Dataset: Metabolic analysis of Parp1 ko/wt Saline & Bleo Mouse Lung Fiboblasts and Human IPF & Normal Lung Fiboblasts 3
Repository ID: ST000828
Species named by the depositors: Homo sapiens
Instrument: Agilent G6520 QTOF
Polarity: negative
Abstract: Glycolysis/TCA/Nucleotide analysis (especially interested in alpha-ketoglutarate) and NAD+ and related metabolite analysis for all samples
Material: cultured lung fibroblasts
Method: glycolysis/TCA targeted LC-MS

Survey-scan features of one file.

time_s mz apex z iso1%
8 152.934 9.2e2 - -
8 235.179 5.4e2 - -
9 984.987 4.6e2 - -
10 201.037 8.1e2 - -
10 130.086 4.6e2 - -
11 151.047 5.5e2 - -
11 250.040 5.1e2 - -
11 173.955 5.0e2 - -
12 177.039 7.1e2 - -
13 262.062 6.5e2 - -
13 181.003 5.9e2 - -
15 481.962 6.2e2 - -
15 142.021 5.0e2 - -
15 882.987 4.9e2 - -
16 757.980 7.4e2 - -
16 242.214 4.7e2 - -
17 211.066 4.7e2 - -
18 232.921 8.2e2 - -
18 235.177 7.8e2 - -
19 417.072 9.6e2 - -
19 969.002 7.9e2 - -
19 305.014 6.6e2 - -
19 271.156 5.3e2 - -
20 417.075 8.7e2 - -
20 117.014 4.5e2 - -
20 265.148 4.4e2 - -
21 116.072 5.9e2 - -
21 994.020 5.7e2 - -
22 1034.981 7.0e2 - -
22 303.230 6.1e2 - -
22 1010.023 5.6e2 - -
23 271.083 6.2e2 - -
24 187.097 5.0e2 - -
26 340.991 7.3e2 - -
26 994.043 5.8e2 - -
26 286.910 5.0e2 - -
26 190.012 4.8e2 - -
26 265.149 4.8e2 - -
26 724.480 4.7e2 - -
26 924.042 4.5e2 - -
27 796.026 8.6e2 - -
27 201.038 5.9e2 - -
27 345.086 5.6e2 - -
27 146.024 5.4e2 - -
27 280.976 5.0e2 - -
27 185.153 5.0e2 - -
28 172.141 4.5e2 - -
28 345.010 4.4e2 - -
28 423.093 4.4e2 - -
29 858.976 6.6e2 - -
30 177.038 7.6e2 - -
30 249.978 4.5e2 - -
30 142.020 4.3e2 - -
31 305.014 9.8e2 - -
31 1176.241 5.5e2 - -
31 1036.066 4.7e2 - -
31 271.151 4.3e2 - -
32 271.088 6.2e2 - -
33 503.962 5.9e2 - -
33 94.924 5.3e2 - -
33 115.039 5.2e2 - -
36 209.071 6.8e2 - -
36 1006.970 5.6e2 - -
36 271.084 5.5e2 - -
36 982.307 5.5e2 - -
36 692.971 4.4e2 - -
37 235.176 7.9e2 - -
37 249.971 4.8e2 - -
37 173.957 4.7e2 - -
37 130.995 4.6e2 - -
38 130.086 9.2e2 - -
38 332.914 5.1e2 - -
39 152.934 7.0e2 - -
40 136.936 5.6e2 - -
41 757.980 6.2e2 - -
41 142.020 5.5e2 - -
41 276.049 4.7e2 - -
42 174.056 5.3e2 - -
43 968.998 9.5e2 - -
43 274.052 9.2e2 - -
43 171.101 8.9e2 - -
43 305.246 8.7e2 - -
43 305.024 8.2e2 - -
43 303.231 8.0e2 - -
43 1092.141 7.8e2 - -
43 989.012 7.6e2 - -
43 840.002 7.0e2 - -
43 1005.012 7.0e2 - -
43 952.020 6.2e2 - -
43 215.031 5.9e2 - -
43 882.016 5.5e2 - -
43 909.997 5.4e2 - -
43 866.006 5.1e2 - -
44 312.905 5.9e2 - -
44 277.047 5.8e2 - -
45 194.908 6.1e2 - -
45 286.104 4.9e2 - -
45 197.807 4.7e2 - -
45 858.967 4.4e2 - -
46 250.037 7.3e2 - -
